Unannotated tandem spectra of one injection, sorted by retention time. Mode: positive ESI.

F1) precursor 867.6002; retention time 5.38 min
ABUNDANT, over 50%: 867.6001
LOW ABUNDANCE, up to 10%: 133.0836 227.0874 293.2083 445.3339 551.3160 863.5483 863.6391 863.6884 864.5854 864.6483 865.0242 865.5313 865.5746 865.6293

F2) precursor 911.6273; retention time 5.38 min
ABUNDANT, over 50%: 911.6276
LOW ABUNDANCE, up to 10%: 223.0615 251.0548 325.1340 326.3825 369.2453 381.1785 385.3839 393.3682 411.3641 415.2518 453.3210 455.2502 551.3228 559.3040 575.3016 907.5543 907.6261 908.5303 908.6339 909.5494 909.6066

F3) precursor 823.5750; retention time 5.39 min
ABUNDANT, over 50%: 823.5753
LOW ABUNDANCE, up to 10%: 819.5234 819.6086 820.5411 820.5765 820.6193 821.5589

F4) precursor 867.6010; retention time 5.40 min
ABUNDANT, over 50%: 867.6003
LOW ABUNDANCE, up to 10%: 149.0576 251.1600 310.2877 327.3893 336.2897 421.3578 427.3397 471.3488 505.3394 551.3154 552.3198 815.6276 831.5574 846.6135 863.5247 863.6146 864.5448 864.6061 865.5732 865.6038 865.6695

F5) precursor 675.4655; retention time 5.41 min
ABUNDANT, over 50%: 675.4660
LESS ABUNDANT, 10 to 50%: 673.4866
LOW ABUNDANCE, up to 10%: 121.0980 133.0848 155.1060 177.1115 227.1237 247.1724 309.2779 343.2267 348.2758 359.2984 381.3515 419.2292 441.2389 487.3571 513.3611 671.4630 672.4730 673.3746 673.4383 673.7373

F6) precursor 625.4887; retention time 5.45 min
ABUNDANT, over 50%: 622.0289
LESS ABUNDANT, 10 to 50%: 133.0828 623.0327 625.4891
LOW ABUNDANCE, up to 10%: 89.0550 177.1107 540.0074 545.4016

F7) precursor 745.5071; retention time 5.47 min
ABUNDANT, over 50%: 745.5061
LOW ABUNDANCE, up to 10%: 133.0843 177.1099 183.2106 213.1505 239.1607 283.2624 297.2764 309.2800 310.2848 411.3612 429.3745 463.2529 741.5155 741.5530 742.5140 742.5458 743.5107

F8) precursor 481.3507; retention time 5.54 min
ABUNDANT, over 50%: 481.3510
LOW ABUNDANCE, up to 10%: 125.0555 125.0905 149.0555 163.0713 173.1280 177.1280 209.1581 225.1569 307.2585 348.2931 366.3019 405.3600 439.3098 443.3513 461.3537 464.3718 465.3813 478.3353 478.3676 479.3391 479.3962

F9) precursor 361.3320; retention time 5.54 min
ABUNDANT, over 50%: 89.0553 151.0928
LESS ABUNDANT, 10 to 50%: 133.0844 361.3311
LOW ABUNDANCE, up to 10%: 85.0949 90.0606 99.1108 109.0986 113.1311 141.1602 152.0999 155.1727 211.2486 345.3268

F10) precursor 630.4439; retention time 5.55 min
ABUNDANT, over 50%: 627.4476
LESS ABUNDANT, 10 to 50%: 117.0877 157.1031 175.1296 186.1246 189.1105 215.1424 244.1634 425.3766 443.3515 447.2913 628.4538
LOW ABUNDANCE, up to 10%: 81.0247 109.0968 201.1648 203.1804 217.1896 273.1859 426.3849 439.3693 563.3845 621.4253

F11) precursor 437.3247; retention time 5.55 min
ABUNDANT, over 50%: 437.3274
LESS ABUNDANT, 10 to 50%: 324.2809
LOW ABUNDANCE, up to 10%: 111.1124 119.0783 133.1003 147.1129 161.1349 175.1455 189.1632 205.1558 229.1945 242.2051 245.1892 325.2827 389.3428 399.3253 417.3101 417.3407 419.3380 421.3563 423.3239 435.3268

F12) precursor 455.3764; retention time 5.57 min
ABUNDANT, over 50%: 435.3264 453.3392
LESS ABUNDANT, 10 to 50%: 191.1791 436.3306 437.3357 439.3546
LOW ABUNDANCE, up to 10%: 95.0783 107.0811 109.0962 123.1141 125.0917 149.1320 175.1502 203.1792 217.1582 217.1952 239.2358 323.2767 340.2851 395.2974 438.3492 440.3647

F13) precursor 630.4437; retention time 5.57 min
ABUNDANT, over 50%: 186.1227 425.3464 627.4453 628.4496
LESS ABUNDANT, 10 to 50%: 81.0253 99.0787 115.0710 117.0886 157.1006 189.1124 214.1373 215.1437 379.3403 380.3413 381.3523 407.3285 425.3805 439.3564 443.3513 443.3865 447.2965 563.3786

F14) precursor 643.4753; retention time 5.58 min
ABUNDANT, over 50%: 643.4759
LESS ABUNDANT, 10 to 50%: 640.4290 640.9283 641.4531 641.9345
LOW ABUNDANCE, up to 10%: 89.0565 109.0912 133.0833 137.0907 163.0829 177.1109 203.1122 227.1284 305.1564 329.2421 333.3016 387.2329 481.3630 487.3534 503.3018 623.4492 640.5330

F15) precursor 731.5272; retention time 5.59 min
ABUNDANT, over 50%: 731.5290
LESS ABUNDANT, 10 to 50%: 729.5116
LOW ABUNDANCE, up to 10%: 133.0846 135.1129 149.0920 150.1279 221.1390 237.1472 239.1507 279.1225 311.1719 377.3336 393.2044 394.2248 421.3485 575.4126 727.5065 728.4117 728.4853 728.5396 729.3900 729.9786

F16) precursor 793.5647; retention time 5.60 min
ABUNDANT, over 50%: 793.5646
LESS ABUNDANT, 10 to 50%: 789.5618
LOW ABUNDANCE, up to 10%: 87.0383 89.0564 133.0834 143.1017 177.1129 184.0703 217.1080 293.2076 309.2774 421.3470 429.3834 447.3788 533.3694 645.4537 775.5273 776.5888 790.4219 790.5148 790.5645 791.5546

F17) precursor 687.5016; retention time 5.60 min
ABUNDANT, over 50%: 687.5009
LESS ABUNDANT, 10 to 50%: 685.4852
LOW ABUNDANCE, up to 10%: 133.0809 149.0573 293.2050 329.2495 349.1852 351.0697 369.0859 377.3283 378.3177 425.1451 531.3870 547.3259 684.4475 684.4925 685.3821

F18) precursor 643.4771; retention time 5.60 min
ABUNDANT, over 50%: 643.4747
LESS ABUNDANT, 10 to 50%: 640.4245 641.4589
LOW ABUNDANCE, up to 10%: 89.0545 133.0829 141.1623 175.1328 177.1112 227.1270 235.0983 305.1608 306.1610 315.2868 329.2430 333.2978 363.1754 455.3533 459.2855 487.3564 606.4530 640.9289 641.9353

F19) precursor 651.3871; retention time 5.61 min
ABUNDANT, over 50%: 278.9891
LESS ABUNDANT, 10 to 50%: 117.0868 207.0050 232.9820 279.9934 296.9995 335.0536 353.0632 409.1266 465.1877 521.2504 577.3145 649.4353
LOW ABUNDANCE, up to 10%: 175.1297 250.9929 391.1138 410.1297 447.1754 466.1870 522.2517 578.3197 648.4609

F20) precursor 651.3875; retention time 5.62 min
ABUNDANT, over 50%: 278.9899 577.3134
LESS ABUNDANT, 10 to 50%: 117.0871 175.1292 204.9858 207.0038 232.9821 297.0008 335.0538 353.0630 391.1199 409.1284 465.1872 466.1963 521.2509 522.2520 578.3166 649.4291 651.3845
LOW ABUNDANCE, up to 10%: 233.1765 250.9951 279.9930

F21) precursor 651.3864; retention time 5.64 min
ABUNDANT, over 50%: 278.9898
LESS ABUNDANT, 10 to 50%: 108.0824 117.0875 137.1041 175.1306 207.0038 232.9839 233.1728 279.9879 297.0015 335.0520 353.0639 391.1176 409.1248 465.1876 466.1928 521.2502 522.2538 577.3161 578.3154 649.4331 649.4689

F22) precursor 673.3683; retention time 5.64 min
ABUNDANT, over 50%: 670.4527 670.9558 671.4650 673.3704
LESS ABUNDANT, 10 to 50%: 407.2070 617.2982
LOW ABUNDANCE, up to 10%: 133.0842 183.0987 291.2036 321.2518 373.2698 408.2101 455.3156 487.1657 513.4034 561.2424 583.3459 654.4944 669.4991 669.9608 671.3677

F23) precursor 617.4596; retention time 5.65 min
ABUNDANT, over 50%: 617.4603
LOW ABUNDANCE, up to 10%: 87.0395 108.0829 133.0837 199.1340 287.9500 291.9399 299.2602 317.1696 393.9707 413.9701 477.9845 540.0037 547.2984 558.0116 597.4707 597.5120 599.4534 613.4558 614.4692 615.3519 615.4418

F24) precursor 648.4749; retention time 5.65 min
ABUNDANT, over 50%: 108.0823 117.0871 175.1304 233.1756 645.4806
LESS ABUNDANT, 10 to 50%: 101.0929 115.0709 137.1036 157.1220 166.1266 195.1438 204.1527 234.1755 249.1467 278.9929 291.2168 335.0525 367.2652 465.1866 521.2529 645.3771 646.4847

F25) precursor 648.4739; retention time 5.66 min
ABUNDANT, over 50%: 108.0820 117.0875 137.1038 175.1315 233.1739 645.4849
LESS ABUNDANT, 10 to 50%: 99.0745 115.0714 157.1201 166.1253 195.1449 204.1519 262.1943 291.2169 349.2565 646.4949
LOW ABUNDANCE, up to 10%: 87.0387 101.0908 159.1353 251.1820 367.2684 648.4740

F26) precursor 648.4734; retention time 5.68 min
ABUNDANT, over 50%: 108.0819 117.0875 175.1313 204.1531 645.4856
LESS ABUNDANT, 10 to 50%: 87.0405 99.0763 101.0913 115.0724 137.1034 157.1197 166.1263 195.1478 233.1749 262.1960 291.2147 425.3097 644.4776 646.4843
LOW ABUNDANCE, up to 10%: 176.1326 234.1801 367.2663

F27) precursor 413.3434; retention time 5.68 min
ABUNDANT, over 50%: 411.3227 413.3427
LESS ABUNDANT, 10 to 50%: 135.1135 145.0988 163.1432 275.2726 385.3483 393.3483 395.3688 411.3620
LOW ABUNDANCE, up to 10%: 81.0648 85.0971 97.0954 137.1292 147.1131 159.1157 177.1630 187.1438 271.2068 276.2767 394.3638 396.3698

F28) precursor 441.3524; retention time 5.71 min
ABUNDANT, over 50%: 441.3564
LESS ABUNDANT, 10 to 50%: 438.3475 439.3488
LOW ABUNDANCE, up to 10%: 83.0824 95.0803 123.1133 133.0989 137.1295 149.1288 159.1137 161.1317 213.1618 245.2182 257.2264 261.1806 309.2768 421.3625 423.3253 423.3545 424.3348 425.3407 427.3588

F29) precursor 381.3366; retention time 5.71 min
ABUNDANT, over 50%: 125.0917
LESS ABUNDANT, 10 to 50%: 143.1038 239.2347 379.3031 379.3355
LOW ABUNDANCE, up to 10%: 83.0425 107.0816 123.1136 125.1306 126.0942 165.1625 167.1019 240.2437 379.3968

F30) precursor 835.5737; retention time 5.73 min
ABUNDANT, over 50%: 833.5948 835.5784
LESS ABUNDANT, 10 to 50%: 397.3270
LOW ABUNDANCE, up to 10%: 398.3354 399.3153 831.5748 832.5818

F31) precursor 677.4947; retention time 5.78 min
ABUNDANT, over 50%: 108.0815 117.0869 137.1026 175.1306 204.1535 233.1749 674.4902
LESS ABUNDANT, 10 to 50%: 87.0385 99.0746 115.0726 157.1212 166.1254 195.1487 262.1984 291.2171 673.4914 674.4178 674.9107 675.4872 677.4873
LOW ABUNDANCE, up to 10%: 101.0896 320.2383

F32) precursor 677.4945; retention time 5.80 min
ABUNDANT, over 50%: 108.0822 117.0881 137.1043 175.1315 233.1735
LESS ABUNDANT, 10 to 50%: 87.0389 99.0763 101.0909 115.0714 157.1196 166.1261 195.1472 204.1523 262.1964 291.2157 367.2664 425.3100 673.4844 674.4208 674.4879 674.9108 675.4766

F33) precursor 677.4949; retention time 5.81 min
ABUNDANT, over 50%: 108.0819 117.0876 137.1032 175.1310 204.1520 233.1744
LESS ABUNDANT, 10 to 50%: 87.0380 99.0755 101.0913 115.0713 157.1215 159.1359 166.1252 195.1445 262.1956 291.2130 425.3117 673.4873 674.4142 674.4894 674.9202 675.4934

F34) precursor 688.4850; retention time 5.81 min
ABUNDANT, over 50%: 117.0863 186.1228 215.1452 244.1674 295.0087 313.0181 425.1464 685.4889 686.4531
LESS ABUNDANT, 10 to 50%: 101.0928 115.0717 157.0989 175.1300 223.0257 273.1857 331.2215 369.0774 389.2517 447.2955 481.2058 679.4648 686.9492

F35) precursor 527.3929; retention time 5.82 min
ABUNDANT, over 50%: 527.3927
LESS ABUNDANT, 10 to 50%: 525.4105
LOW ABUNDANCE, up to 10%: 81.0629 121.0598 153.0889 153.1284 169.1201 187.1483 227.1252 239.1628 245.1373 277.2153 341.3100 371.2128 491.4168 509.4108 511.4039 512.4125 524.3932 524.6061 524.8589 525.3509

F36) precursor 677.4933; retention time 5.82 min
ABUNDANT, over 50%: 108.0823 117.0874 137.1041 166.1253 175.1316 204.1531 233.1740
LESS ABUNDANT, 10 to 50%: 87.0403 99.0761 115.0713 157.1212 195.1460 262.1972 291.2161 673.4856 674.4094 674.4880 674.9123 675.4872
LOW ABUNDANCE, up to 10%: 101.0914 379.3578 425.3115

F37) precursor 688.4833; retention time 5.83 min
ABUNDANT, over 50%: 117.0870 186.1229 685.4926 686.4877 688.4922
LESS ABUNDANT, 10 to 50%: 115.0724 133.0816 175.1322 177.1113 185.1138 214.1386 215.1426 233.1726 243.1588 244.1652 273.1857 295.0096 313.0220 389.2511 505.3427 621.4142 686.9547

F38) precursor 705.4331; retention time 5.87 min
ABUNDANT, over 50%: 333.0369 702.4523 702.5201 703.5316
LESS ABUNDANT, 10 to 50%: 108.0826 117.0886 287.0322 305.0417 315.0274 389.1002 445.1622 463.1716 501.2292 519.2343 575.3000 576.3007 631.3566 632.3605 701.5165 702.9552 703.4595 705.4384

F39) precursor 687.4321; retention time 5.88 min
ABUNDANT, over 50%: 297.0237 315.0346
LESS ABUNDANT, 10 to 50%: 223.0233 225.0379 251.0167 298.0296 313.0203 316.0376 369.0804 371.0985 427.1611 483.2208 613.3586 685.4822 685.5146
LOW ABUNDANCE, up to 10%: 179.0315 207.0272 249.0029 267.0130 295.0082 557.2934 684.4464

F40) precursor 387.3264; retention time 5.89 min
ABUNDANT, over 50%: 387.3278
LESS ABUNDANT, 10 to 50%: 113.1272 149.0207 167.0291 261.2553
LOW ABUNDANCE, up to 10%: 85.0598 121.0984 123.1157 129.0497 135.1126 177.1216 177.1591 205.1914 259.2411 262.2593 307.3056 324.3260 339.3458 371.3332 385.2929 385.3293 385.3649

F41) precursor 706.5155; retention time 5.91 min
ABUNDANT, over 50%: 108.0819 117.0872 137.1037 157.1204 175.1314 204.1532 233.1734 262.1960 703.5321
LESS ABUNDANT, 10 to 50%: 87.0371 99.0762 115.0725 166.1255 195.1466 287.0332 291.2160 333.0365 401.2870 631.3549 702.9539 703.4654 704.5338

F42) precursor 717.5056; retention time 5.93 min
ABUNDANT, over 50%: 715.5311
LESS ABUNDANT, 10 to 50%: 81.0261 99.0763 101.0920 115.0714 117.0862 157.0997 175.1324 185.1159 186.1225 215.1447 233.1735 244.1656 273.1866 302.2085 447.2908 505.3372 563.3801 621.4171 714.5493 717.5132
LOW ABUNDANCE, up to 10%: 448.2939

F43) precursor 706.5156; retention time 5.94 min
ABUNDANT, over 50%: 108.0813 117.0873 137.1035 175.1306 204.1530 233.1745
LESS ABUNDANT, 10 to 50%: 87.0394 99.0776 101.0908 115.0709 157.1202 166.1260 195.1470 262.1962 291.2173 291.7170 309.2277 320.2378 349.2596 425.3090 483.3513 703.5210

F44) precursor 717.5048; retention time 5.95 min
ABUNDANT, over 50%: 186.1223 715.5292
LESS ABUNDANT, 10 to 50%: 81.0252 99.0762 115.0723 117.0870 157.1015 175.1303 185.1145 214.1358 215.1440 233.1751 244.1671 273.1865 302.2051 447.2935 505.3350 563.3777 621.4241 679.4563 714.5156 714.5601

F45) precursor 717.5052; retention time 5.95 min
ABUNDANT, over 50%: 715.5298
LESS ABUNDANT, 10 to 50%: 99.0758 115.0722 117.0871 157.0999 157.1230 175.1329 185.1154 186.1221 214.1399 215.1419 233.1744 244.1667 273.1886 331.2269 389.2512 445.2792 447.2910 505.3382 563.3758 679.4617 714.5153

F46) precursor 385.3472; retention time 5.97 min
ABUNDANT, over 50%: 275.2730 385.3497
LESS ABUNDANT, 10 to 50%: 81.0671 121.0985 135.1127 149.1299 163.1462 177.1576 276.2756 338.3393 367.3024
LOW ABUNDANCE, up to 10%: 95.0825 97.0964 136.1175 191.1787 193.1946 217.1898 227.1823 269.1483 324.3263 365.3158 383.3266

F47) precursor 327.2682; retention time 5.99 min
ABUNDANT, over 50%: 327.2661
LESS ABUNDANT, 10 to 50%: 121.0967 133.0965 175.1451 186.2163 205.1581 325.1947 325.2566 325.2837
LOW ABUNDANCE, up to 10%: 97.0592 123.1121 125.1316 151.1069 173.1337 187.1420 189.1235 201.1199 201.1596 215.1837 219.1675 258.2087 310.2610

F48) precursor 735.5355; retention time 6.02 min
ABUNDANT, over 50%: 732.5128 733.5413
LESS ABUNDANT, 10 to 50%: 99.0758 108.0820 115.0709 117.0863 137.1049 166.1250 175.1317 204.1547 233.1741 262.1935 291.2148 337.1104 731.5120 735.5308
LOW ABUNDANCE, up to 10%: 101.0916 157.1198 195.1478 291.7180 320.2370 425.3169

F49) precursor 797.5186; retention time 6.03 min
ABUNDANT, over 50%: 797.5173
LOW ABUNDANCE, up to 10%: 315.2949 323.0882 357.2645 367.1166 401.2880 411.1427 445.3154 446.3186 483.3851 489.3438 501.3390 507.2672 525.2802 777.5278 793.5369 793.5896 794.0243 794.5363 794.5905 795.0377 795.5670

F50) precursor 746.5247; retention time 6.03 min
ABUNDANT, over 50%: 117.0877 175.1320 186.1212 273.1856 743.5492 744.5583
LESS ABUNDANT, 10 to 50%: 115.0701 157.1006 215.1439 233.1718 244.1634 302.2122 313.1960 331.2306 389.2505 447.2910 505.3291 563.3754 621.4188 731.5032 737.4913 742.5614

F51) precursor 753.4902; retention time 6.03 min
ABUNDANT, over 50%: 753.4884
LOW ABUNDANCE, up to 10%: 123.0794 133.0856 199.1319 199.1634 293.2114 309.2067 323.0885 357.2538 367.1124 383.2727 401.2867 445.3154 457.3141 507.2660 695.5558 732.5165 735.5648 749.5208 750.5103 750.5574 751.5237

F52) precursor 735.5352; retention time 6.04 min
ABUNDANT, over 50%: 108.0818 117.0872 175.1315 233.1740
LESS ABUNDANT, 10 to 50%: 87.0384 99.0763 101.0916 115.0712 137.1042 157.1198 166.1261 195.1465 204.1520 262.1954 291.2172 349.2574 367.2705 425.3137 731.5101 732.5118 733.5282 735.5412

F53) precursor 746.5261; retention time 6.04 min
ABUNDANT, over 50%: 117.0875 175.1317 186.1225 215.1449 244.1649 273.1868 302.2059 389.2537 505.3346 743.5358 743.5557
LESS ABUNDANT, 10 to 50%: 99.0751 115.0718 157.1186 233.1748 331.2282 447.2928 563.3768 621.4127 679.4527 737.5037 744.5478

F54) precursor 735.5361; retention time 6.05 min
ABUNDANT, over 50%: 117.0873 166.1254 175.1317 233.1746
LESS ABUNDANT, 10 to 50%: 87.0386 99.0759 101.0911 108.0815 115.0716 137.1041 157.1198 195.1477 204.1532 234.1781 262.1956 291.2150 320.2383 349.2581 425.3161 483.3514 732.5110 733.5128

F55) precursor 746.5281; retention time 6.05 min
ABUNDANT, over 50%: 117.0872 157.1002 186.1228 215.1446 447.2951
LESS ABUNDANT, 10 to 50%: 81.0252 99.0762 115.0721 175.1313 185.1155 233.1739 244.1655 273.1874 302.2060 331.2274 389.2526 505.3376 563.3796 621.4169 679.4634 737.5027 743.5507

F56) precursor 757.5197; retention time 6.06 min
ABUNDANT, over 50%: 757.5192
LESS ABUNDANT, 10 to 50%: 753.4868 754.4924 755.5032 755.5604
LOW ABUNDANCE, up to 10%: 115.0712 117.0884 175.1332 177.1136 215.1440 244.1642 323.0865 357.2630 367.1108 397.3475 401.2848 445.3160 447.2953 457.3180 458.3163 753.5416

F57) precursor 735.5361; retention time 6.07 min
ABUNDANT, over 50%: 108.0814 117.0872 137.1036 175.1315 204.1534 233.1749
LESS ABUNDANT, 10 to 50%: 87.0392 99.0759 101.0921 115.0721 157.1203 166.1252 195.1474 262.1959 291.2161 320.2376 349.2577 367.2711 425.3118 483.3538 732.5096 733.5095

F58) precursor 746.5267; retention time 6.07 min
ABUNDANT, over 50%: 117.0874 175.1297 186.1220 215.1440 244.1642 273.1860
LESS ABUNDANT, 10 to 50%: 115.0722 157.1018 157.1170 185.1156 214.1367 233.1735 302.2036 331.2268 389.2487 447.2912 505.3327 563.3779 621.4232 679.4590 737.5026 743.5609

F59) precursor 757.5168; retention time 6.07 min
ABUNDANT, over 50%: 757.5191
LESS ABUNDANT, 10 to 50%: 753.4869 753.5479 754.4930 755.5603
LOW ABUNDANCE, up to 10%: 117.0882 133.0819 137.1056 175.1330 233.1750 313.2384 323.0860 339.2517 357.2582 367.0693 367.1176 401.2863 402.2914 445.3174 457.3124 458.3167 755.0446

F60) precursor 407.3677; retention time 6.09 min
ABUNDANT, over 50%: 407.3674
LESS ABUNDANT, 10 to 50%: 109.0976 149.1296 177.1618 203.1784 405.3181
LOW ABUNDANCE, up to 10%: 95.0790 119.0790 123.1152 135.1137 151.1453 161.1303 163.1456 175.1475 187.1461 189.1644 191.1742 215.1824 217.1945 229.1951 325.2873 405.3710

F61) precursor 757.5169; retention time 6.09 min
ABUNDANT, over 50%: 757.5178
LESS ABUNDANT, 10 to 50%: 457.3135 753.4851 754.4919 755.5028 755.5599
LOW ABUNDANCE, up to 10%: 117.0870 175.1315 283.1729 295.2253 323.0886 367.1084 401.2878 402.2919 411.3607 445.3239 446.3156 447.3127 458.3166 753.5460 755.0210 755.9975

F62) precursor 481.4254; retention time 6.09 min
ABUNDANT, over 50%: 481.4249
LESS ABUNDANT, 10 to 50%: 85.0969 121.1006 135.1145 137.1281 139.1517 165.1270 177.1599 245.2226 479.3754
LOW ABUNDANCE, up to 10%: 83.0791 89.0514 107.0807 109.0948 110.0996 145.0936 149.1259 183.1438 193.1263 462.3842 478.3611 478.3951

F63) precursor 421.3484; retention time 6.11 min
ABUNDANT, over 50%: 421.3503
LESS ABUNDANT, 10 to 50%: 217.1571 403.3575
LOW ABUNDANCE, up to 10%: 85.0944 127.1442 149.0213 173.1313 175.1472 187.1445 189.1293 191.1777 203.1406 203.1779 207.1716 217.1907 231.1725 243.1725 257.1884 375.3629 385.3486 404.3529 419.3430

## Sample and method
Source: Homo sapiens
Mass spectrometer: maXis
This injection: material: skin; clinical group: healthy
Title: DrugMetabolism
Tags: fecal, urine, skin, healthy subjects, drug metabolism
